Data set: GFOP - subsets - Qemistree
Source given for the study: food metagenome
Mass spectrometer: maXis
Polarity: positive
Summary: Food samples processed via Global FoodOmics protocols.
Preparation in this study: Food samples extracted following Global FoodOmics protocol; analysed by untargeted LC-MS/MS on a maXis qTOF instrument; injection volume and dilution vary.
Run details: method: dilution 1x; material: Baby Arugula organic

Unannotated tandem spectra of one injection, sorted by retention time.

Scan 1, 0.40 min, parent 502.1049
114.038(17), 132.048(35), 133.014(9), 145.052(5), 148.024(36), 149.026(5), 166.037(100), 167.034(4), 168.031(10)

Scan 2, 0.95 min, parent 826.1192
188.071(22), 205.098(12), 622.029(100), 623.030(19)

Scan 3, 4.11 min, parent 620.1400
207.065(12), 289.943(5), 331.954(9), 353.955(6), 393.971(18), 413.978(12), 415.974(15), 455.987(19), 457.986(5), 475.995(22), 477.990(37), 540.006(100), 541.008(11), 558.017(39)

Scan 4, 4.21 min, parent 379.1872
138.059(6), 152.071(18), 166.086(38), 180.103(27), 208.097(100), 209.101(19), 226.108(20), 227.115(10), 241.097(20), 242.103(5), 255.114(54), 256.117(5), 283.107(19), 301.121(7)

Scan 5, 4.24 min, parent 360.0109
170.060(15), 196.037(7), 198.054(19), 214.049(100), 215.051(14), 224.070(9), 240.067(5), 252.066(5), 270.076(16), 288.084(15)

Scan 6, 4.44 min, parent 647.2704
138.092(17), 166.086(100), 167.090(10), 273.123(11), 299.139(41), 315.136(16), 325.117(11), 327.134(50), 328.136(11), 341.115(14), 353.114(20), 480.213(22), 506.192(43), 507.199(17)

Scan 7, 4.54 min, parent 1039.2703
179.070(100), 180.076(13), 205.049(34), 206.053(12), 207.066(87), 208.067(10), 225.078(52), 303.052(35), 351.106(13), 369.120(51), 385.132(28), 413.122(14), 431.133(15), 1039.267(10)

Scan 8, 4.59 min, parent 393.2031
138.054(13), 152.071(10), 166.086(37), 180.068(6), 180.102(17), 208.098(100), 209.100(9), 226.107(26), 227.116(8), 241.098(18), 255.113(41), 256.119(6), 283.111(6), 301.122(6)

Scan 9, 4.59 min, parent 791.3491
430.177(5), 478.198(54), 479.201(14), 507.238(7), 583.254(10), 584.259(4), 622.248(4), 640.254(13), 641.253(6), 668.284(10), 669.288(100), 670.289(39), 671.297(12), 745.306(9)

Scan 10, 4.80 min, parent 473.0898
104.985(9), 112.023(11), 127.039(5), 146.009(6), 148.021(4), 164.021(100), 165.021(8), 166.015(10)

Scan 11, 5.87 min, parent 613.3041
150.093(10), 297.121(7), 313.118(9), 325.120(25), 326.123(7), 406.208(5), 430.178(17), 434.204(11), 462.203(100), 463.205(31), 490.235(18), 491.241(59), 492.245(30), 567.267(6)

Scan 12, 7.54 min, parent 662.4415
228.196(9), 259.191(28), 260.190(6), 306.279(100), 307.284(25), 337.276(8)

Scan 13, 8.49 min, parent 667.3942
148.998(100), 149.133(10), 167.008(5), 311.294(6), 389.171(9), 465.242(7), 483.247(6), 519.407(16), 520.407(5), 541.387(57), 542.387(20), 543.389(5), 559.397(7), 667.395(28)

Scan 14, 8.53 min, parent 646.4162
93.070(5), 107.088(5), 149.132(21), 155.010(6), 167.141(8), 183.041(11), 241.177(10), 259.188(6), 335.261(12), 519.405(100), 520.408(59), 521.411(7)

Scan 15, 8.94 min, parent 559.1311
223.064(10), 224.066(7), 225.058(7), 226.042(4), 299.063(4), 301.059(10), 355.068(5), 356.073(5), 357.066(8), 358.068(5), 559.132(100)

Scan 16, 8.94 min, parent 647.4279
83.087(4), 135.116(4), 149.131(13), 167.143(7), 183.042(12), 241.181(10), 259.189(6), 263.235(10), 337.277(9), 338.277(5), 521.420(100), 522.424(37), 523.426(11)

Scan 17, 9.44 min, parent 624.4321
477.989(5), 497.420(6), 540.007(10), 622.029(100)

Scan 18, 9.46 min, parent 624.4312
477.989(4), 497.421(9), 540.006(10), 558.018(5), 622.029(100)

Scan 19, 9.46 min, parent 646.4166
148.999(39), 149.131(4), 167.145(4), 389.173(9), 497.422(13), 498.418(4), 519.403(100), 520.405(35), 521.408(6), 537.412(9), 646.412(21)

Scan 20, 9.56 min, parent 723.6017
723.601(100)

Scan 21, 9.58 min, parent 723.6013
579.519(1), 723.601(100)

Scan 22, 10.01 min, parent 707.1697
223.066(5), 225.062(5), 287.007(5), 300.061(5), 355.071(10), 356.072(11), 357.069(18), 358.068(7), 359.029(5), 360.031(5), 361.027(5), 371.104(5), 431.089(5), 707.169(100)

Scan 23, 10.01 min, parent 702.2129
149.047(13), 223.064(49), 225.043(17), 267.001(14), 285.009(30), 299.061(58), 300.064(14), 355.070(100), 356.071(33), 357.067(18), 359.029(45), 360.026(18), 371.105(31), 429.089(28)

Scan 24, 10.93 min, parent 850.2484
223.064(26), 281.050(13), 285.010(19), 297.081(9), 299.062(29), 300.063(11), 355.070(100), 356.070(34), 357.068(21), 359.030(31), 360.027(12), 371.101(41), 372.104(12), 429.088(24)

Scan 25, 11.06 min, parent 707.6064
705.520(1), 705.590(2), 707.606(100)

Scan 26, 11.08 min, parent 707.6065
705.451(1), 705.596(9), 707.606(100)

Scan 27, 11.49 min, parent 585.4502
529.387(4), 585.448(100)

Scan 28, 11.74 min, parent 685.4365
683.507(1), 685.436(100)

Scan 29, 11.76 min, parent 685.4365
685.436(100)

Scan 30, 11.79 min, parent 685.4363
685.437(100)

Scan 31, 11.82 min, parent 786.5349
122.072(5), 123.093(6), 124.088(100), 125.083(27), 127.084(6), 184.071(9), 495.269(6), 551.325(11), 607.387(6), 663.453(9)

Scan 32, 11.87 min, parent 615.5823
615.435(1), 615.581(100)

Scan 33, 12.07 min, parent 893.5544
539.243(100), 540.246(31), 541.243(8), 583.232(5), 615.259(32), 616.262(10), 825.697(7), 826.693(6), 893.557(26)

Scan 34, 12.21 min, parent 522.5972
522.599(100)

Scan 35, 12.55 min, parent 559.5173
237.111(4), 559.516(100)

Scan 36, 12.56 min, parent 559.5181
152.968(4), 559.516(100)
